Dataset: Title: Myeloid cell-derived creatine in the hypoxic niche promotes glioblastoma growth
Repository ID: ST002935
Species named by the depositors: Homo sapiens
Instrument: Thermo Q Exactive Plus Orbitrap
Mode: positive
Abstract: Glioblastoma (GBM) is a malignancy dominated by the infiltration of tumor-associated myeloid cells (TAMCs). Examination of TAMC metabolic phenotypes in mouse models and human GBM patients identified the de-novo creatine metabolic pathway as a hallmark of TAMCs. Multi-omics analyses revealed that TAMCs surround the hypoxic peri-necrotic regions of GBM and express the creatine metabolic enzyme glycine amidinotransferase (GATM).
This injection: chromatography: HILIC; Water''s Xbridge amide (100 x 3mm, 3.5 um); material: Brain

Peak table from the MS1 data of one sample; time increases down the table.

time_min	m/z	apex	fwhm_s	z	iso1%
6.35	484.1856	1.4e5	16	-	-
6.35	618.3384	1.1e5	43	-	-
6.35	362.2071	1.1e5	10	-	-
6.35	126.1026	9.8e4	12	-	-
6.35	271.1290	6.5e4	12	-	-
6.38	175.0016	8.8e5	16	-	-
6.38	211.1440	8.4e5	23	-	-
6.38	258.1083	6.0e5	20	-	-
6.38	125.0709	4.5e5	12	-	-
6.38	182.1410	4.2e5	8	-	-
6.38	179.1177	3.4e5	29	-	-
6.38	114.0599	3.0e5	18	-	-
6.38	278.1860	2.3e5	14	-	-
6.38	576.2921	2.1e5	25	-	-
6.38	296.1707	1.9e5	12	-	-
6.38	371.2423	1.1e5	55	-	-
6.38	330.2019	1.0e5	18	-	-
6.38	269.1316	9.9e4	12	-	-
6.38	269.1074	8.0e4	12	-	-
6.42	239.1059	1.1e6	23	1	10
6.42	200.1068	5.9e5	8	-	-
6.42	239.1388	5.6e5	10	-	-
6.42	203.2230	5.3e5	33	-	-
6.42	200.0229	4.8e5	33	-	-
6.42	223.1439	4.2e5	10	-	-
6.42	237.9789	3.4e5	27	-	-
6.42	193.1335	3.2e5	12	-	-
6.42	342.2382	2.6e5	21	-	-
6.42	267.1339	2.6e5	14	-	-
6.42	296.0640	2.1e5	16	-	-
6.42	166.0545	1.8e5	23	-	-
6.42	159.0276	1.4e5	14	-	-
6.42	298.1546	9.8e4	21	-	-
6.42	251.0693	9.3e4	12	-	-
6.42	122.9245	9.2e4	12	-	-
6.42	206.0274	8.8e4	21	-	-
6.42	121.0645	8.7e4	10	-	-
6.42	128.1069	8.4e4	31	-	-
6.45	136.9401	2.0e6	21	-	-
6.45	222.0549	1.2e6	59	1	10
6.45	259.1440	1.2e6	14	1	12
6.45	206.0774	8.3e5	47	-	-
6.45	227.1752	3.3e5	8	-	-
6.45	140.0017	3.2e5	43	-	-
6.45	350.0856	2.2e5	18	-	-
6.45	245.1147	1.7e5	41	-	-
6.45	234.9170	1.6e5	14	-	-
6.45	249.1265	1.6e5	20	-	-
6.45	224.0878	1.5e5	23	-	-
6.45	226.0379	1.5e5	20	-	-
6.45	208.0749	1.5e5	39	-	-
6.45	189.1314	1.3e5	23	-	-
6.45	360.2246	1.3e5	12	-	-
6.45	228.1958	8.9e4	23	-	-
6.45	184.1332	8.3e4	16	-	-
6.45	112.0869	6.4e4	18	-	-
6.48	257.1317	2.3e6	10	1	14
6.48	371.1669	1.5e6	18	1	17
6.48	180.0324	1.2e6	21	-	-
6.48	155.1178	5.9e5	18	-	-
6.48	255.1703	3.7e5	31	-	-
6.48	221.0589	3.4e5	23	-	-
6.48	269.2222	3.4e5	10	-	-
6.48	166.0513	2.9e5	39	-	-
6.48	88.1120	2.8e5	16	-	-
6.48	320.1634	2.6e5	10	-	-
6.48	222.0051	2.2e5	20	-	-
6.48	639.2877	1.8e5	12	-	-
6.48	104.9923	1.8e5	23	-	-
6.51	173.1166	9.3e5	20	1	10
6.51	178.1338	8.1e5	8	-	-
6.51	249.1069	7.4e5	12	-	-
6.51	332.2176	7.2e5	27	1	19
6.51	114.0695	7.0e5	20	-	-
6.51	265.0809	6.5e5	12	-	-
6.51	120.9662	6.4e5	21	-	-
6.51	81.9878	5.0e5	139	-	-
6.51	208.1444	3.2e5	10	-	-
6.51	183.0614	3.0e5	49	-	-
6.51	199.0389	2.9e5	43	-	-
6.51	138.9383	2.6e5	21	-	-
6.51	218.9432	2.4e5	18	-	-
6.51	208.1332	2.3e5	10	-	-
6.51	153.0190	2.0e5	14	-	-
6.51	257.1859	1.8e5	8	-	-
6.51	201.2406	1.6e5	61	-	-
6.51	174.1488	1.5e5	21	-	-
6.51	94.9296	1.3e5	37	-	-
6.55	177.1233	1.2e6	18	-	-
6.55	114.0615	8.3e5	18	-	-
6.55	241.0494	7.1e5	41	-	-
6.55	177.0746	6.1e5	16	-	-
6.55	237.1595	5.1e5	18	-	-
6.55	114.0727	3.2e5	14	-	-
6.55	184.0454	2.0e5	23	-	-
6.55	226.0823	1.7e5	18	-	-
6.55	291.1662	1.6e5	14	-	-
6.55	193.0973	1.0e5	14	-	-
6.55	185.0213	9.1e4	45	-	-
6.55	151.0712	8.9e4	14	-	-
6.58	165.0509	2.2e6	45	-	-
6.58	178.1226	1.5e6	16	1	11
6.58	114.0704	1.1e6	16	-	-
6.58	114.0628	9.8e5	12	-	-
6.58	167.0484	3.9e5	47	-	-
6.58	212.1280	2.4e5	25	-	-
6.58	184.0638	2.4e5	18	-	-
6.58	393.2125	1.6e5	20	-	-
6.58	114.0575	1.5e5	20	-	-
6.58	592.2869	1.4e5	16	-	-
6.58	560.4049	1.3e5	14	-	-
6.58	230.2476	9.7e4	10	-	-
6.58	124.0756	8.4e4	12	-	-
6.61	228.1222	2.3e6	14	-	-
6.61	115.0632	1.9e6	18	-	-
6.61	241.1545	1.5e6	16	1	12
6.61	105.0423	1.5e6	20	-	-
6.61	415.1011	1.4e6	14	1	19
6.61	312.1299	1.3e6	18	1	16
6.61	86.0712	1.2e6	16	-	-
6.61	258.1698	1.2e6	10	-	-
6.61	279.1311	8.8e5	10	-	-
6.61	112.8957	6.7e5	37	-	-
6.61	250.1046	6.3e5	10	-	-
6.61	155.0926	5.5e5	18	-	-
6.61	288.1915	5.2e5	23	-	-
6.61	399.1268	4.9e5	12	-	-
6.61	286.1759	4.7e5	27	-	-
6.61	79.0291	4.1e5	39	-	-
6.61	225.0719	4.1e5	43	-	-
6.61	285.1442	3.7e5	8	-	-
6.61	528.2698	3.6e5	10	-	-
6.61	277.1544	3.4e5	8	-	-
6.61	217.1546	3.4e5	20	-	-
6.61	96.9218	2.7e5	18	-	-
6.61	490.2045	2.5e5	8	-	-
6.61	200.1393	2.5e5	12	-	-
6.61	301.1867	2.2e5	8	-	-
6.61	212.1392	2.1e5	10	-	-
6.61	259.1113	1.7e5	23	-	-
6.61	200.1280	1.4e5	12	-	-
6.61	163.1229	1.2e5	8	-	-
6.61	146.0188	1.2e5	20	-	-
6.61	399.2597	1.1e5	24	-	-
6.61	303.1700	1.0e5	27	-	-
6.64	211.1076	8.9e5	8	-	-
6.64	271.1512	7.5e5	10	-	-
6.64	155.0871	6.6e5	10	-	-
6.64	282.1333	5.7e5	29	1	23
6.64	160.1079	5.5e5	8	-	-
6.64	425.1888	5.5e5	6	-	-
6.64	151.1229	4.0e5	8	-	-
6.64	370.1832	3.7e5	12	-	-
6.64	114.0716	3.6e5	20	-	-
6.64	316.2116	3.6e5	12	-	-
6.64	339.1405	2.9e5	10	-	-
6.64	253.1546	2.7e5	10	-	-
6.64	216.1454	2.7e5	10	-	-
6.64	359.2286	2.5e5	22	-	-
6.64	284.1967	2.3e5	14	-	-
6.64	114.8926	2.2e5	12	-	-
6.64	318.1810	2.0e5	10	-	-
6.64	115.0726	2.0e5	12	-	-
6.64	214.2528	1.9e5	74	-	-
6.64	282.1811	1.9e5	16	-	-
6.64	180.0878	1.8e5	18	-	-
6.64	210.1600	1.7e5	35	-	-
6.64	292.1573	1.3e5	14	-	-
6.64	344.2277	1.2e5	55	-	-
6.64	247.0745	1.1e5	14	-	-
6.64	263.1027	9.9e4	18	-	-
6.64	186.1487	9.6e4	12	-	-
6.64	346.2219	9.5e4	8	-	-
6.64	197.0919	7.6e4	12	-	-
6.64	83.0576	7.2e4	20	-	-
6.64	117.0545	6.5e4	22	-	-
6.68	153.0901	1.5e6	10	-	-
6.68	158.0924	1.5e6	12	1	7
6.68	117.1134	1.1e6	10	-	-
6.68	411.1732	1.1e6	8	-	-
6.68	303.1482	7.1e5	10	-	-
6.68	245.0955	6.0e5	14	-	-
6.68	173.0920	4.3e5	33	-	-
6.68	269.1857	3.0e5	10	-	-
6.68	261.1233	1.9e5	18	-	-
6.68	211.9842	1.4e5	24	-	-
6.68	206.0846	1.3e5	10	-	-
6.68	200.0075	1.2e5	25	-	-
6.68	175.1190	1.0e5	63	-	-
6.68	268.1656	1.0e5	18	-	-
6.68	285.1597	9.2e4	16	-	-
6.68	388.2536	9.2e4	22	-	-
6.68	106.0862	8.4e4	22	-	-
6.71	206.1023	1.4e6	18	1	7
6.71	356.1674	1.2e6	12	1	14
6.71	271.0924	6.6e5	12	1	12
6.71	124.0869	6.5e5	102	-	-
6.71	236.0916	4.2e5	8	-	-
6.71	321.1442	3.2e5	14	-	-
6.71	152.0567	2.7e5	14	-	-
6.71	198.0105	2.6e5	31	-	-
6.71	214.0862	9.5e4	12	-	-
6.71	202.1437	7.4e4	24	-	-
6.71	105.1103	7.2e4	16	-	-
6.74	172.0968	8.1e5	23	1	14
6.74	280.1654	7.1e5	18	1	23
6.74	209.1284	5.6e5	14	-	-
6.74	262.1184	5.4e5	20	-	-
6.74	165.1022	2.7e5	29	-	-
6.74	316.1864	2.6e5	25	-	-
6.74	156.1019	2.4e5	20	-	-
6.74	158.0963	2.4e5	25	-	-
6.74	275.1169	2.2e5	14	-	-
6.74	209.9871	2.0e5	29	-	-
6.74	87.0440	1.5e5	12	-	-
6.74	130.1590	1.4e5	20	-	-
6.74	256.1180	1.0e5	8	-	-
6.77	137.1073	1.6e6	27	1	8
6.77	281.1494	1.3e6	22	1	21
6.77	217.0640	9.4e5	20	-	-
6.77	142.0862	4.6e5	29	-	-
6.77	158.1287	3.8e5	10	-	-
6.77	205.0641	2.2e5	18	-	-
6.77	154.0862	2.0e5	37	-	-
6.77	183.0764	1.8e5	35	-	-
6.77	306.1446	1.7e5	23	-	-
6.77	145.1335	1.4e5	12	-	-
6.77	236.1127	9.8e4	14	-	-
6.77	346.1758	9.3e4	16	-	-
6.81	277.1181	8.6e5	14	1	19
6.81	204.0866	7.0e5	23	-	-
6.81	127.0726	5.6e5	18	-	-
6.81	735.9921	2.8e5	22	-	-
6.81	731.9979	2.7e5	25	-	-
6.81	243.1162	1.2e5	10	-	-
6.81	212.1489	1.1e5	23	-	-
6.81	208.1178	7.9e4	14	-	-
6.81	178.0993	7.4e4	10	-	-
6.81	207.1239	7.3e4	10	-	-
6.81	716.0239	7.1e4	14	-	-
6.81	189.1316	5.4e4	8	-	-
6.84	246.1699	2.2e6	23	1	11
6.84	240.1018	1.9e6	18	1	18
6.84	150.1124	1.5e6	27	1	6
6.84	418.2082	2.8e5	12	-	-
6.84	170.1175	2.3e5	31	-	-
6.84	159.0512	1.8e5	16	-	-
6.84	213.1961	1.8e5	16	-	-
6.84	120.0557	7.8e4	12	-	-
6.87	248.1492	7.9e5	27	1	15
6.87	101.1154	2.7e5	21	-	-
6.87	554.0566	2.0e5	16	-	-
6.87	259.1035	1.7e5	14	-	-
6.87	359.2173	1.4e5	10	-	-
6.87	264.1342	1.2e5	16	-	-
6.87	73.0760	5.2e4	12	-	-
6.91	120.0655	1.8e6	41	-	-
6.91	223.1076	6.3e5	14	-	-
6.91	707.0743	5.8e5	16	-	-
6.91	733.9950	3.7e5	22	-	-
6.91	607.0591	1.8e5	14	-	-
6.91	177.0434	1.6e5	14	-	-
6.91	121.0396	1.6e5	25	-	-
6.91	495.0627	1.5e5	10	-	-
6.91	179.0405	1.4e5	16	-	-
6.91	83.0855	1.3e5	10	-	-
6.91	261.0903	9.4e4	16	-	-
6.91	450.0477	9.1e4	12	-	-
6.94	218.0923	1.7e6	10	-	-
6.94	275.1059	1.3e6	18	1	14
6.94	719.0566	1.2e6	16	-	-
6.94	182.0481	6.8e5	18	-	-
6.94	74.0964	4.7e5	61	-	-
6.94	174.0760	4.6e5	16	-	-
6.94	721.0539	3.7e5	12	-	-
6.94	266.1386	3.6e5	20	-	-
6.94	338.0498	3.4e5	14	-	-
6.94	228.1342	3.3e5	12	-	-
6.94	552.0604	2.4e5	12	-	-
6.94	202.1074	2.1e5	20	-	-
6.94	336.0528	1.6e5	14	-	-
6.94	551.0618	1.6e5	12	-	-
6.94	79.4506	1.6e5	12	-	-
6.94	730.0003	1.5e5	20	-	-
6.94	285.0467	1.2e5	12	-	-
6.94	660.0624	1.2e5	16	-	-
6.94	442.0593	1.1e5	12	-	-
6.94	342.0439	1.1e5	12	-	-
6.94	873.0730	7.8e4	8	-	-
6.97	446.0532	4.2e5	14	-	-
6.97	499.0567	3.6e5	14	-	-
6.97	497.0595	3.1e5	14	-	-
6.97	444.0565	2.8e5	16	-	-
6.97	448.0504	2.8e5	14	-	-
6.97	340.0469	2.7e5	14	-	-
6.97	327.1217	2.4e5	6	-	-
6.97	128.1069	2.4e5	12	-	-
6.97	553.0590	2.2e5	12	-	-
6.97	79.2287	2.2e5	14	-	-
6.97	605.0636	2.1e5	14	-	-
6.97	503.0500	2.0e5	10	-	-
6.97	176.1282	2.0e5	14	-	-
6.97	737.9895	1.9e5	20	-	-
6.97	148.0604	1.8e5	18	-	-
6.97	79.0068	1.8e5	12	-	-
6.97	133.0495	1.5e5	25	-	-
6.97	393.0502	1.3e5	14	-	-
6.97	79.2274	1.2e5	14	-	-
6.97	79.0057	1.1e5	16	-	-
6.97	662.0596	1.0e5	12	-	-
6.97	156.0654	8.7e4	16	-	-
6.97	79.4494	8.7e4	14	-	-
6.97	128.1434	8.6e4	12	-	-
6.97	209.1024	7.6e4	10	-	-
6.97	177.0870	6.9e4	12	-	-
7.00	137.0457	1.6e6	12	1	7
7.00	130.0499	1.5e6	18	-	-
7.00	144.9821	1.2e6	18	-	-
7.00	147.0763	7.2e5	27	-	-
7.00	146.9802	5.3e5	19	-	-
7.00	244.1290	4.8e5	20	-	-
7.00	186.0760	3.8e5	10	-	-
7.00	144.0655	3.8e5	22	-	-
7.00	162.0582	2.9e5	10	-	-
7.00	198.1124	2.9e5	14	-	-
7.00	171.0763	2.8e5	20	-	-
7.00	194.0096	2.5e5	27	-	-
7.00	116.0750	2.1e5	10	-	-
7.00	183.0845	2.0e5	18	-	-
7.00	140.0705	1.7e5	18	-	-
7.00	206.1394	1.6e5	12	-	-
7.00	159.0764	1.6e5	22	-	-
7.00	152.0705	1.4e5	18	-	-
7.00	186.0581	1.2e5	27	-	-
7.04	228.0977	1.8e6	10	-	-
7.04	112.0505	1.4e6	16	-	-
7.04	106.0498	1.3e6	45	-	-
7.04	230.1021	1.1e6	8	-	-
7.04	324.0604	1.0e6	8	-	-
7.04	86.0600	1.0e6	14	-	-
7.04	203.1027	7.7e5	16	-	-
7.04	263.1389	7.4e5	14	-	-
7.04	158.1175	4.8e5	18	-	-
7.04	266.1056	4.3e5	10	-	-
7.04	196.0968	3.8e5	19	-	-
7.04	84.0808	3.8e5	86	-	-
7.04	214.1073	3.7e5	14	-	-
7.04	302.1713	3.2e5	16	-	-
7.04	220.1178	3.1e5	16	-	-
7.04	183.0255	3.0e5	10	-	-
7.04	192.0865	2.9e5	14	-	-
7.04	371.2031	2.7e5	12	-	-
7.04	113.1073	2.6e5	37	-	-
7.04	264.1077	2.5e5	10	-	-
7.04	216.1229	2.4e5	16	-	-
7.04	188.0917	2.3e5	31	-	-
7.04	152.0918	2.3e5	14	-	-
7.04	213.0869	2.2e5	16	-	-
7.04	219.1127	1.8e5	16	-	-
7.04	182.0923	1.7e5	14	-	-
7.04	291.1336	1.5e5	10	-	-
7.04	446.2596	1.5e5	8	-	-
7.04	168.0867	1.3e5	16	-	-
7.04	290.1498	1.2e5	12	-	-
7.04	210.1124	1.2e5	29	-	-
7.04	161.0920	1.1e5	20	-	-
7.07	174.1124	1.6e6	18	1	8
7.07	201.0869	1.4e6	12	-	-
7.07	286.1507	1.2e6	8	-	-
7.07	217.0970	1.1e6	14	1	17
7.07	195.1128	1.1e6	19	-	-
7.07	227.1389	9.5e5	14	1	9
7.07	328.2227	8.6e5	16	1	23
7.07	139.0501	6.9e5	35	-	-
7.07	211.1075	6.9e5	17	-	-
7.07	196.1080	5.7e5	14	-	-
7.07	166.1226	5.1e5	10	-	-
7.07	246.1807	4.8e5	29	-	-
7.07	290.1959	4.5e5	12	-	-
7.07	275.1389	3.7e5	10	-	-
7.07	123.9885	3.1e5	14	-	-
7.07	324.1914	3.0e5	10	-	-
7.07	229.1182	3.0e5	14	-	-
7.07	345.1803	3.0e5	10	-	-
7.07	224.1280	2.9e5	8	-	-
7.07	257.1130	2.9e5	14	-	-
7.07	265.1217	2.8e5	8	-	-
7.07	151.0865	2.7e5	18	-	-
7.07	358.2070	2.6e5	8	-	-
7.07	217.9107	2.5e5	10	-	-
7.07	266.1233	2.5e5	12	-	-
7.07	165.1135	2.5e5	12	-	-
7.07	143.9949	2.4e5	10	-	-
7.07	257.1494	2.4e5	12	-	-
7.07	262.1186	2.4e5	10	-	-
7.07	201.9369	2.4e5	8	-	-
7.07	60.0640	2.4e5	37	-	-
7.07	321.1650	2.3e5	10	-	-
7.07	402.2332	2.2e5	10	-	-
7.07	158.0811	2.1e5	14	-	-
